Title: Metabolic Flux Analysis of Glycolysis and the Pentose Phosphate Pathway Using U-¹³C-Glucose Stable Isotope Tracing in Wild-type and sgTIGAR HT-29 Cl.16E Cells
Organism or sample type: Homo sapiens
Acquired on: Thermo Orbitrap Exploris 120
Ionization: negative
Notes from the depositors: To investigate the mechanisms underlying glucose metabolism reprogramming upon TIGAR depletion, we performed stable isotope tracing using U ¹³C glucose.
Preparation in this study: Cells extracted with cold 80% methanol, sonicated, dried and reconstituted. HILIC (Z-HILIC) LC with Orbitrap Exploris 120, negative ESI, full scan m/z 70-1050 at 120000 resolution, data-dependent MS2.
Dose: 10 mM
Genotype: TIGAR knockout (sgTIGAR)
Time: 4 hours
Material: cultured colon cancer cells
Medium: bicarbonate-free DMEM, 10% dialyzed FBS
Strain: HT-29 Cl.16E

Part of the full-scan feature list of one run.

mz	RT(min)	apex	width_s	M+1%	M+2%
609.961	6.28	1.1e6	7	-	-
508.998	6.28	9.9e5	5	-	-
202.026	6.28	8.6e5	4	17	-
549.940	6.28	6.8e5	6	26	16
197.040	6.28	6.1e5	2	-	-
533.475	6.28	5.2e5	2	41	-
781.456	6.28	4.8e5	3	62	-
466.002	6.28	4.5e5	4	26	-
797.461	6.28	4.3e5	3	85	-
554.956	6.28	3.9e5	6	42	-
607.924	6.28	3.6e5	3	23	-
792.445	6.28	3.4e5	4	70	-
508.013	6.28	3.2e5	2	-	-
471.019	6.28	3.0e5	4	34	-
570.972	6.28	2.8e5	4	29	-
265.148	6.28	2.4e5	4	-	-
806.943	6.28	2.3e5	4	81	-
85.029	6.28	2.2e5	11	-	-
1040.972	6.28	2.2e5	3	56	32
612.941	6.28	2.1e5	2	-	-
535.949	6.28	1.7e5	3	-	-
217.003	6.29	1.8e6	7	-	-
264.474	6.29	1.1e6	4	-	-
113.016	6.29	8.9e5	3	-	-
528.458	6.29	8.5e5	3	28	-
266.982	6.29	6.7e5	3	35	-
794.953	6.29	6.0e5	3	69	-
786.473	6.29	5.7e5	2	87	-
87.009	6.29	4.7e5	11	-	-
711.022	6.29	3.7e5	4	46	-
345.009	6.29	3.6e5	7	-	-
590.988	6.29	3.0e5	3	-	-
1034.953	6.29	2.9e5	4	42	27
625.935	6.29	2.9e5	8	-	-
346.056	6.29	2.2e5	5	-	-
552.448	6.29	2.2e5	3	46	-
408.011	6.29	2.1e5	4	-	-
135.044	6.29	2.0e5	2	-	-
608.973	6.29	1.8e5	5	-	-
567.923	6.29	1.7e5	4	-	-
202.079	6.29	1.1e6	5	15	-
203.087	6.29	7.0e5	4	-	-
614.978	6.29	6.7e5	6	-	-
562.906	6.29	2.8e5	5	-	-
785.969	6.29	2.6e5	2	-	-
539.449	6.29	2.5e5	2	59	-
296.882	6.29	2.0e5	3	-	-
783.965	6.29	7.7e5	4	94	-
114.019	6.29	4.9e5	4	-	-
591.993	6.29	4.5e5	4	-	-
541.457	6.29	4.2e5	3	49	-
610.963	6.29	3.2e5	6	-	-
689.055	6.29	2.9e5	7	-	-
235.974	6.29	2.4e5	5	-	-
793.444	6.29	2.2e5	4	-	-
803.938	6.29	2.1e5	2	95	-
806.445	6.29	2.1e5	4	-	-
532.987	6.30	1.2e6	10	-	-
173.009	6.30	5.7e5	10	-	-
565.955	6.30	4.3e5	4	-	-
1039.970	6.30	3.0e5	4	-	-
808.452	6.30	2.3e5	3	78	-
83.025	6.30	1.8e5	20	-	-
195.033	6.30	1.5e6	8	-	-
194.030	6.30	5.8e5	4	-	-
175.016	6.30	2.9e5	11	23	-
129.019	6.31	2.8e5	11	-	-
603.957	6.31	2.7e5	6	-	-
113.015	6.31	9.2e5	1	-	-
96.960	6.31	7.4e5	3	-	-
533.991	6.32	3.1e5	9	-	-
430.035	6.32	1.8e5	4	-	-
548.961	6.32	1.8e5	6	-	-
196.036	6.32	1.2e6	7	-	-
116.026	6.32	3.4e5	12	-	-
196.895	6.32	3.0e5	8	-	-
88.040	6.32	2.0e5	10	-	-
197.040	6.33	6.2e5	3	-	-
113.015	6.33	8.9e5	1	-	-
115.022	6.33	4.8e5	10	-	-
168.989	6.33	4.3e5	16	-	-
112.012	6.34	9.8e5	8	-	-
429.094	6.34	3.3e5	4	39	-
543.945	6.34	2.1e5	9	-	-
538.956	6.34	1.8e5	4	-	-
229.047	6.34	1.5e6	3	11	13
254.991	6.34	1.1e6	2	8	-
141.017	6.34	1.0e6	1	-	-
247.057	6.34	6.5e5	3	13	13
114.019	6.34	5.2e5	8	-	-
447.063	6.34	4.1e5	4	17	27
342.080	6.34	2.0e5	2	-	-
168.043	6.34	6.6e5	4	-	-
261.011	6.34	5.7e5	2	-	-
386.033	6.35	1.6e6	3	12	26
135.021	6.36	1.1e6	4	-	-
549.952	6.37	6.4e5	7	19	7
554.969	6.37	3.4e5	8	-	-
141.017	6.38	1.2e6	2	-	-
631.957	6.38	1.9e5	8	-	-
78.959	6.38	1.0e6	3	-	-
294.993	6.38	3.8e5	7	-	-
691.964	6.38	1.8e5	11	-	-
303.083	6.38	9.9e5	3	16	15
187.996	6.38	3.7e5	3	-	-
194.906	6.39	1.2e6	6	-	-
275.017	6.39	8.7e5	4	8	-
281.038	6.39	2.8e5	3	-	-
650.156	6.39	2.1e5	3	-	-
96.970	6.39	7.4e5	6	-	-
317.099	6.40	5.0e5	3	13	-
272.089	6.40	1.7e5	3	-	-
196.036	6.41	9.8e5	2	-	-
88.988	6.41	3.4e5	4	-	-
288.950	6.41	2.0e5	8	-	-
297.000	6.41	2.2e5	6	-	-
168.043	6.42	4.0e5	8	-	-
376.043	6.42	3.6e5	3	-	-
146.966	6.42	2.3e5	2	-	-
358.075	6.42	2.0e5	3	37	-
243.062	6.42	1.8e5	4	-	-
236.988	6.42	3.8e5	8	15	-
88.988	6.42	3.7e5	1	-	-
398.025	6.42	1.9e5	2	-	-
135.021	6.43	1.1e6	9	-	-
115.004	6.43	1.1e6	16	-	-
136.024	6.43	8.4e5	15	-	-
117.010	6.43	4.1e5	7	-	-
275.089	6.43	4.0e5	3	13	25
171.911	6.43	1.8e5	6	-	-
271.057	6.43	7.1e5	3	11	-
195.906	6.44	2.6e5	12	-	-
289.068	6.44	1.9e5	3	-	-
134.895	6.44	3.4e5	11	-	-
272.883	6.44	2.4e5	12	-	-
194.906	6.45	1.6e6	7	-	-
402.011	6.45	6.1e5	4	10	-
615.107	6.45	4.1e5	3	38	20
610.090	6.45	4.3e5	3	17	7
116.929	6.47	6.8e5	11	-	-
143.991	6.48	2.8e5	6	-	-
282.958	6.48	1.8e5	11	-	-
769.067	6.49	2.1e5	3	21	-
620.020	6.50	8.1e5	4	20	6
752.102	6.50	2.0e5	3	33	-
663.984	6.50	1.7e5	4	20	-
747.085	6.50	6.3e5	3	24	7
764.050	6.50	6.2e5	4	27	8
625.037	6.50	2.3e5	3	17	-
141.017	6.51	1.8e6	7	-	-
193.026	6.51	1.4e6	4	-	-
112.012	6.51	3.2e5	4	-	-
78.959	6.52	3.9e5	2	-	-
168.989	6.52	3.1e5	4	-	-
143.991	6.53	3.5e5	4	-	-
154.947	6.53	2.0e5	15	-	-
194.906	6.53	1.4e6	4	-	-
146.966	6.53	1.1e6	7	-	-
141.017	6.54	1.8e6	2	5	1
305.023	6.54	2.0e5	11	11	-
116.929	6.55	6.4e5	3	-	-
78.959	6.55	3.8e5	1	-	-
632.095	6.56	2.6e5	3	29	-
196.036	6.56	1.6e6	1	-	-
113.015	6.56	1.3e6	1	-	-
112.012	6.56	1.3e6	1	-	-
194.030	6.56	1.2e6	1	-	-
115.022	6.56	7.8e5	1	-	-
173.009	6.57	4.4e5	1	-	-
134.895	6.57	3.1e5	4	-	-
614.127	6.57	1.8e5	4	40	-
116.026	6.57	6.4e5	1	-	-
175.016	6.57	5.9e5	1	-	-
87.009	6.57	5.4e5	1	-	-
612.120	6.57	4.6e5	6	31	-
192.023	6.57	1.5e6	1	-	-
78.959	6.57	5.2e5	2	-	-
178.026	6.57	2.0e5	2	-	-
304.553	6.58	2.0e5	4	-	-
117.019	6.59	1.2e6	3	5	-
73.030	6.59	5.9e5	4	-	-
339.047	6.59	3.4e5	3	20	-
296.004	6.59	3.1e5	3	17	76
294.993	6.59	1.4e6	3	8	3
177.023	6.59	4.6e5	2	-	-
299.007	6.59	4.6e5	3	-	-
531.942	6.59	4.3e5	2	21	30
526.925	6.59	4.0e5	2	11	-
293.997	6.59	3.7e5	3	-	-
337.040	6.59	3.4e5	4	14	-
175.016	6.60	1.4e6	2	-	-
297.000	6.60	1.3e6	3	18	4
504.943	6.60	1.0e6	3	14	-
509.960	6.60	1.0e6	3	24	-
300.010	6.60	3.7e5	2	-	-
677.090	6.60	2.2e5	3	34	-
586.934	6.60	2.1e5	3	-	-
679.097	6.60	1.7e5	2	38	-
657.116	6.60	4.0e5	2	44	-
511.967	6.60	3.2e5	3	48	-
